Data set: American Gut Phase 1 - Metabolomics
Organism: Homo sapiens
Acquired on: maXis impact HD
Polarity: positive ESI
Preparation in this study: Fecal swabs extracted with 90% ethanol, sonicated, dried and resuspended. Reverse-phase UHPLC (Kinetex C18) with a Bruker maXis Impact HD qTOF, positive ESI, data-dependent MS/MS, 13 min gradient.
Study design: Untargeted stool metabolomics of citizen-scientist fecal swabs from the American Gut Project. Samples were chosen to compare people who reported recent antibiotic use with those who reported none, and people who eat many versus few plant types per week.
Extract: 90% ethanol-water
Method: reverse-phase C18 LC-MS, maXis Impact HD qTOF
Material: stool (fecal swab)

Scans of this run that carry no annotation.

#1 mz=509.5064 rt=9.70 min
m/z 226.2186 intensiteit 14; m/z 253.2654 intensiteit 14; m/z 254.2485 intensiteit 100; m/z 255.2485 intensiteit 9; m/z 271.2751 intensiteit 25; m/z 281.2950 intensiteit 11; m/z 282.2806 intensiteit 62; m/z 283.2774 intensiteit 13; m/z 299.3069 intensiteit 10; m/z 509.5075 intensiteit 98

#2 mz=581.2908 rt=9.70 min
m/z 262.2523 intensiteit 8; m/z 452.3619 intensiteit 100; m/z 453.3665 intensiteit 27; m/z 524.5054 intensiteit 4; m/z 562.5165 intensiteit 10; m/z 566.5113 intensiteit 4; m/z 578.4379 intensiteit 6; m/z 579.3541 intensiteit 5; m/z 579.5566 intensiteit 5; m/z 581.2842 intensiteit 13

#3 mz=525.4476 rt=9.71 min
m/z 242.2488 intensiteit 2; m/z 252.2646 intensiteit 3; m/z 256.2659 intensiteit 3; m/z 270.2803 intensiteit 4; m/z 284.2984 intensiteit 6; m/z 508.5097 intensiteit 17; m/z 509.5050 intensiteit 2; m/z 522.4290 intensiteit 2; m/z 522.6086 intensiteit 3; m/z 525.4495 intensiteit 100

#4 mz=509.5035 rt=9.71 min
m/z 226.2146 intensiteit 17; m/z 253.2646 intensiteit 33; m/z 254.2472 intensiteit 85; m/z 255.2517 intensiteit 15; m/z 271.2765 intensiteit 16; m/z 281.2978 intensiteit 17; m/z 282.2790 intensiteit 73; m/z 283.2819 intensiteit 22; m/z 299.3051 intensiteit 33; m/z 509.5089 intensiteit 100

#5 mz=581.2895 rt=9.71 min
m/z 117.0903 intensiteit 5; m/z 262.2532 intensiteit 8; m/z 320.1614 intensiteit 5; m/z 452.3604 intensiteit 100; m/z 453.3711 intensiteit 38; m/z 454.3687 intensiteit 7; m/z 518.5089 intensiteit 5; m/z 562.5146 intensiteit 6; m/z 566.5171 intensiteit 6; m/z 581.2934 intensiteit 10

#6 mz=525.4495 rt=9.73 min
m/z 242.2486 intensiteit 7; m/z 252.2705 intensiteit 8; m/z 253.2717 intensiteit 5; m/z 256.2626 intensiteit 6; m/z 266.2849 intensiteit 8; m/z 270.2794 intensiteit 15; m/z 284.2930 intensiteit 6; m/z 508.5093 intensiteit 49; m/z 509.5087 intensiteit 11; m/z 525.4497 intensiteit 100

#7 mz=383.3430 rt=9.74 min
m/z 87.0445 intensiteit 6; m/z 109.0964 intensiteit 5; m/z 133.0810 intensiteit 5; m/z 168.0801 intensiteit 5; m/z 171.0899 intensiteit 4; m/z 187.1210 intensiteit 18; m/z 199.1211 intensiteit 6; m/z 368.3177 intensiteit 6; m/z 381.3181 intensiteit 6; m/z 383.3440 intensiteit 100

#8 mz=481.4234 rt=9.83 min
m/z 98.9823 intensiteit 7; m/z 135.0814 intensiteit 3; m/z 189.1518 intensiteit 3; m/z 265.1664 intensiteit 3; m/z 273.2588 intensiteit 4; m/z 326.2936 intensiteit 4; m/z 435.3583 intensiteit 4; m/z 479.3263 intensiteit 27; m/z 479.4594 intensiteit 4; m/z 481.4213 intensiteit 100

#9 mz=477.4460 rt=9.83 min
m/z 95.0860 intensiteit 16; m/z 98.9833 intensiteit 100; m/z 109.1000 intensiteit 24; m/z 116.9937 intensiteit 15; m/z 123.1158 intensiteit 25; m/z 137.1317 intensiteit 19; m/z 149.1339 intensiteit 23; m/z 259.2453 intensiteit 17; m/z 267.1685 intensiteit 28; m/z 477.4418 intensiteit 68

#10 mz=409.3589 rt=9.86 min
m/z 109.0641 intensiteit 16; m/z 137.1301 intensiteit 9; m/z 163.1104 intensiteit 9; m/z 173.1073 intensiteit 9; m/z 255.2108 intensiteit 9; m/z 350.2592 intensiteit 9; m/z 394.3310 intensiteit 18; m/z 406.4046 intensiteit 12; m/z 407.4028 intensiteit 10; m/z 409.3580 intensiteit 100

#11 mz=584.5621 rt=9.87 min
m/z 268.2656 intensiteit 10; m/z 268.3014 intensiteit 7; m/z 280.3003 intensiteit 22; m/z 298.3111 intensiteit 39; m/z 316.3210 intensiteit 11; m/z 548.5359 intensiteit 10; m/z 566.5522 intensiteit 49; m/z 567.5590 intensiteit 19; m/z 582.4909 intensiteit 7; m/z 584.5635 intensiteit 100

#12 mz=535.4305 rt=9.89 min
m/z 147.1149 intensiteit 5; m/z 208.2025 intensiteit 6; m/z 252.2675 intensiteit 14; m/z 264.2684 intensiteit 100; m/z 265.2713 intensiteit 14; m/z 282.2805 intensiteit 20; m/z 502.5072 intensiteit 12; m/z 520.5146 intensiteit 57; m/z 521.5117 intensiteit 14; m/z 535.4313 intensiteit 9
